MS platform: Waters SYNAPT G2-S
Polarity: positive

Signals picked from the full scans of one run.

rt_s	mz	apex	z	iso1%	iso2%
257	441.109	4.6e2	-	-	-
261	180.102	9.4e2	-	-	-
261	195.138	9.0e2	-	-	-
261	229.155	7.6e2	-	-	-
264	451.156	1.5e3	-	-	-
264	460.102	1.5e3	-	-	-
264	149.133	1.3e3	-	-	-
264	469.208	7.4e2	-	-	-
269	387.165	8.9e2	-	-	-
269	233.153	6.8e2	-	-	-
269	223.908	6.1e2	-	-	-
269	290.859	5.1e2	-	-	-
273	235.133	1.3e3	-	-	-
273	307.152	7.0e2	-	-	-
273	467.188	6.4e2	-	-	-
273	221.117	4.8e2	-	-	-
277	163.076	1.5e3	-	-	-
277	453.210	1.4e3	-	-	-
277	297.167	1.1e3	-	-	-
277	173.079	5.7e2	-	-	-
277	231.098	5.6e2	-	-	-
277	227.884	4.7e2	-	-	-
277	179.065	4.7e2	-	-	-
277	192.931	3.7e2	-	-	-
277	103.956	2.5e2	-	-	-
277	232.988	2.1e2	-	-	-
281	250.901	1.3e3	-	-	-
281	209.940	1.3e3	-	-	-
281	273.110	1.2e3	-	-	-
281	147.081	1.1e3	-	-	-
281	411.163	1.1e3	-	-	-
281	259.038	9.5e2	-	-	-
281	269.914	8.5e2	-	-	-
281	211.133	3.8e2	-	-	-
281	225.111	2.4e2	-	-	-
281	153.912	2.1e2	-	-	-
286	373.148	1.7e3	-	-	-
286	237.935	7.2e2	-	-	-
286	545.285	5.8e2	-	-	-
286	181.073	4.9e2	-	-	-
286	213.923	4.0e2	-	-	-
286	201.888	3.9e2	-	-	-
286	389.815	2.1e2	-	-	-
289	413.142	1.8e3	-	-	-
289	457.204	1.6e3	-	-	-
289	222.960	5.5e2	-	-	-
289	309.180	5.5e2	-	-	-
289	194.930	3.2e2	-	-	-
289	315.134	2.7e2	-	-	-
289	262.859	2.2e2	-	-	-
292	126.972	1.7e3	-	-	-
292	192.949	1.5e3	-	-	-
292	158.962	1.2e3	-	-	-
292	197.081	1.1e3	-	-	-
292	166.960	2.1e2	-	-	-
292	234.942	1.5e2	-	-	-
297	196.976	1.7e3	-	-	-
297	285.076	1.6e3	-	-	-
297	413.270	1.5e3	-	-	-
297	318.228	1.5e3	-	-	-
297	398.033	1.4e3	-	-	-
297	428.020	1.3e3	-	-	-
297	219.031	1.3e3	-	-	-
297	535.039	1.3e3	-	-	-
297	159.957	1.2e3	-	-	-
297	416.020	1.1e3	-	-	-
297	250.032	9.5e2	-	-	-
297	137.061	9.4e2	-	-	-
297	228.037	8.9e2	-	-	-
297	149.061	6.0e2	-	-	-
297	355.998	5.8e2	-	-	-
297	135.993	4.6e2	-	-	-
297	220.114	4.6e2	-	-	-
297	170.998	4.2e2	-	-	-
297	110.977	4.0e2	-	-	-
297	116.952	3.4e2	-	-	-
297	261.132	3.1e2	-	-	-
301	191.108	1.7e3	-	-	-
301	247.134	1.3e3	-	-	-
301	149.097	1.2e3	-	-	-
301	286.922	9.6e2	-	-	-
301	107.051	3.3e2	-	-	-
301	155.086	3.0e2	-	-	-
301	346.258	2.5e2	-	-	-
301	185.116	2.4e2	-	-	-
305	383.133	5.0e2	-	-	-
305	193.917	4.9e2	-	-	-
305	193.931	3.8e2	-	-	-
305	177.958	3.3e2	-	-	-
305	310.936	2.0e2	-	-	-
309	167.918	1.8e3	-	-	-
309	112.957	1.6e3	-	-	-
309	142.967	1.0e3	-	-	-
309	309.937	8.8e2	-	-	-
309	214.919	5.9e2	-	-	-
309	196.913	5.5e2	-	-	-
309	247.892	4.7e2	-	-	-
309	188.939	4.6e2	-	-	-
309	357.841	3.9e2	-	-	-
309	449.143	3.6e2	-	-	-
309	114.966	3.2e2	-	-	-
309	220.935	2.9e2	-	-	-
314	151.923	1.6e3	-	-	-
314	407.130	1.6e3	-	-	-
314	218.929	1.6e3	-	-	-
314	236.939	1.5e3	-	-	-
314	130.967	1.5e3	-	-	-
314	181.934	1.2e3	-	-	-
314	117.936	1.1e3	-	-	-
314	125.987	1.1e3	-	-	-
314	269.911	8.6e2	-	-	-
314	184.886	4.9e2	-	-	-
314	197.916	4.6e2	-	-	-
314	150.915	4.4e2	-	-	-
314	270.908	4.4e2	-	-	-
314	279.865	4.3e2	-	-	-
314	282.222	3.9e2	-	-	-
317	180.102	8.7e2	-	-	-
317	567.298	5.7e2	2	93	-
317	251.901	4.7e2	-	-	-
317	103.956	3.3e2	-	-	-
317	231.101	3.0e2	-	-	-
320	425.142	7.0e2	-	-	-
320	303.072	5.1e2	-	-	-
320	179.918	4.3e2	-	-	-
320	156.891	4.2e2	-	-	-
320	169.102	1.8e2	-	-	-
325	239.060	1.3e3	-	-	-
325	114.972	8.5e2	-	-	-
325	131.951	6.4e2	-	-	-
325	192.923	6.2e2	-	-	-
325	309.180	5.1e2	-	-	-
325	270.906	4.6e2	-	-	-
325	191.071	3.8e2	-	-	-
325	116.976	3.2e2	-	-	-
329	209.928	9.3e2	-	-	-
329	412.168	4.9e2	-	-	-
329	287.918	4.8e2	-	-	-
329	410.151	4.7e2	-	-	-
329	246.894	4.4e2	-	-	-
329	101.941	4.3e2	-	-	-
333	138.056	3.5e2	-	-	-
333	156.043	2.9e2	-	-	-
333	173.985	1.8e2	-	-	-
337	145.106	5.9e2	-	-	-
341	373.148	5.7e2	-	-	-
341	124.957	4.9e2	-	-	-
341	237.113	3.8e2	-	-	-
345	125.097	1.5e3	-	-	-
345	486.233	7.8e2	-	-	-
345	304.080	5.1e2	-	-	-
348	207.102	1.8e3	-	-	-
348	233.154	1.3e3	-	-	-
348	221.117	7.8e2	-	-	-
348	363.107	6.7e2	-	-	-
348	255.159	5.7e2	-	-	-
348	138.990	4.9e2	-	-	-
353	473.198	1.4e3	-	-	-
353	205.123	5.5e2	-	-	-
353	199.181	4.4e2	-	-	-
353	122.028	3.0e2	-	-	-
357	217.123	1.7e3	-	-	-
357	283.206	1.7e3	-	-	-
357	225.111	7.4e2	-	-	-
362	203.071	1.7e3	-	-	-
362	431.187	1.5e3	-	-	-
362	427.157	1.4e3	-	-	-
362	201.128	1.3e3	-	-	-
362	499.214	1.2e3	-	-	-
362	187.112	7.1e2	-	-	-
365	165.072	1.6e3	-	-	-
365	147.080	1.5e3	-	-	-
365	367.210	1.4e3	-	-	-
365	167.107	9.7e2	-	-	-
365	469.166	6.0e2	-	-	-
370	235.094	1.6e3	-	-	-
370	173.133	1.2e3	-	-	-
370	337.163	1.1e3	-	-	-
370	189.128	9.1e2	-	-	-
370	236.169	8.6e2	-	-	-
370	291.156	8.2e2	-	-	-
370	121.066	7.1e2	-	-	-
373	203.144	1.5e3	-	-	-
373	229.124	1.2e3	-	-	-
373	135.081	1.2e3	-	-	-
373	414.269	8.8e2	-	-	-
373	301.141	8.4e2	-	-	-
377	221.154	1.7e3	-	-	-
377	177.128	1.4e3	-	-	-
377	363.105	1.3e3	-	-	-
377	128.063	1.3e3	-	-	-
377	433.145	1.3e3	-	-	-
377	429.172	1.2e3	-	-	-
377	301.183	1.1e3	-	-	-
377	141.071	9.2e2	-	-	-
377	259.133	9.0e2	-	-	-
377	283.172	6.3e2	-	-	-
382	449.180	1.6e3	-	-	-
382	171.117	1.5e3	-	-	-
382	310.142	1.5e3	-	-	-
